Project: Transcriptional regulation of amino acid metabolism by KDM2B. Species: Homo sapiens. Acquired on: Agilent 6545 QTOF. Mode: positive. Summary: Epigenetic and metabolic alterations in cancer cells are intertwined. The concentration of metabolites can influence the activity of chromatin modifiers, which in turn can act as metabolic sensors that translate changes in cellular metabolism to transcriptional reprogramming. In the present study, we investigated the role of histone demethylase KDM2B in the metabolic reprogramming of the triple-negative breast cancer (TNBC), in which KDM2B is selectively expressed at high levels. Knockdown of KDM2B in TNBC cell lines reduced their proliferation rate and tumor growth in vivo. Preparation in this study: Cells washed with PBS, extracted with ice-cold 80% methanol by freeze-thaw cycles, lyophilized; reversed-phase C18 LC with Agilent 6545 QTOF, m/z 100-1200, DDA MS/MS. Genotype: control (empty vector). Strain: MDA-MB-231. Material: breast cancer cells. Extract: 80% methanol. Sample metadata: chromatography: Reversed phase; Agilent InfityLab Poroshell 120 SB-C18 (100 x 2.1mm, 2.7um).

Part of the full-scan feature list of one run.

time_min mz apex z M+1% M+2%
9.67 181.071 5.4e5 - - -
9.67 262.164 4.3e5 1 11 -
9.67 290.195 4.1e5 - - -
9.67 213.112 3.6e5 - - -
9.69 195.087 6.3e5 - - -
9.69 390.248 1.6e5 - - -
9.70 218.138 2.1e5 - - -
9.70 418.279 1.6e5 - - -
9.72 290.597 2.2e5 3 62 -
9.73 360.237 3.0e5 - - -
9.73 513.147 2.8e5 1 21 -
9.74 643.341 3.2e5 2 71 -
9.76 169.085 8.0e5 - - -
9.76 141.091 4.3e5 - - -
9.76 204.122 2.6e5 1 21 -
9.76 167.106 1.8e5 - - -
9.77 232.154 8.0e5 1 12 -
9.77 113.060 4.3e5 - - -
9.77 166.985 2.5e5 - - -
9.77 663.129 2.2e5 2 57 -
9.77 662.879 1.8e5 2 122 -
9.77 883.502 1.5e5 3 118 -
9.78 357.235 1.0e6 2 30 -
9.78 125.096 6.9e5 1 9 -
9.78 151.111 6.9e5 - - -
9.78 131.107 6.7e5 - - -
9.78 93.070 2.8e5 - - -
9.79 172.976 6.9e5 - - -
9.79 258.170 4.3e5 - - -
9.79 246.206 3.7e5 1 15 -
9.79 303.227 2.6e5 - - -
9.79 107.086 1.9e5 - - -
9.79 186.149 1.7e5 - - -
9.79 188.164 1.5e5 - - -
9.80 134.996 4.3e5 - - -
9.80 550.322 1.6e5 - - -
9.82 404.264 2.7e5 1 27 -
9.82 153.127 2.1e5 - - -
9.83 309.228 7.5e5 1 20 -
9.83 211.096 2.4e5 - - -
9.83 256.153 1.8e5 - - -
9.84 893.476 5.8e5 2 87 -
9.84 376.233 4.3e5 - - -
9.85 399.246 2.8e5 2 37 -
9.87 215.127 3.9e5 - - -
9.89 260.185 6.2e5 1 14 -
9.89 229.143 2.3e5 - - -
9.89 250.164 1.5e5 - - -
9.90 555.286 5.3e5 1 25 -
9.90 348.201 2.3e5 1 19 -
9.91 172.152 6.3e5 - - -
9.91 276.180 4.0e5 - - -
9.91 248.148 2.7e5 - - -
9.91 167.022 2.7e5 - - -
9.92 234.169 1.7e5 - - -
9.93 217.143 1.1e6 1 12 -
9.93 189.112 6.6e5 - - -
9.93 203.127 5.5e5 - - -
9.95 400.120 6.5e5 1 25 -
9.95 377.044 4.0e5 1 20 -
9.95 296.083 4.0e5 - - -
9.95 185.117 1.9e5 - - -
9.96 518.260 6.8e5 2 51 -
9.96 243.087 4.7e5 - - -
9.96 183.101 1.7e5 - - -
9.97 868.138 3.0e5 3 141 -
9.97 290.159 2.9e5 1 13 -
9.99 768.418 1.7e5 2 86 -
9.99 404.227 1.5e5 - - -
10.00 379.248 6.3e5 2 36 -
10.00 358.222 1.5e5 1 23 -
10.02 136.021 2.3e5 - - -
10.03 185.164 2.8e5 - - -
10.03 162.989 2.0e5 - - -
10.04 552.289 1.1e6 3 107 -
10.04 827.930 2.3e5 2 124 -
10.04 111.081 1.9e5 - - -
10.09 83.086 4.3e5 - - -
10.09 230.175 3.4e5 1 15 -
10.09 169.085 2.8e5 - - -
10.09 195.138 2.3e5 1 17 -
10.09 421.258 2.1e5 2 32 -
10.09 258.206 2.0e5 - - -
10.09 213.148 1.9e5 - - -
10.11 190.144 3.5e5 - - -
10.12 173.117 2.3e5 - - -
10.12 218.174 1.6e5 - - -
10.13 234.206 2.8e5 - - -
10.16 478.106 3.5e5 1 24 -
10.16 607.344 1.7e5 1 29 -
10.16 257.138 1.6e5 - - -
10.18 180.101 1.9e5 - - -
10.18 207.159 1.7e5 - - -
10.19 334.221 5.1e5 1 19 -
10.19 227.127 2.3e5 - - -
10.19 452.202 1.7e5 1 22 -
10.20 163.075 1.4e6 1 10 -
10.20 262.164 5.6e5 1 12 -
10.20 306.191 3.2e5 1 15 -
10.20 290.196 3.0e5 1 14 -
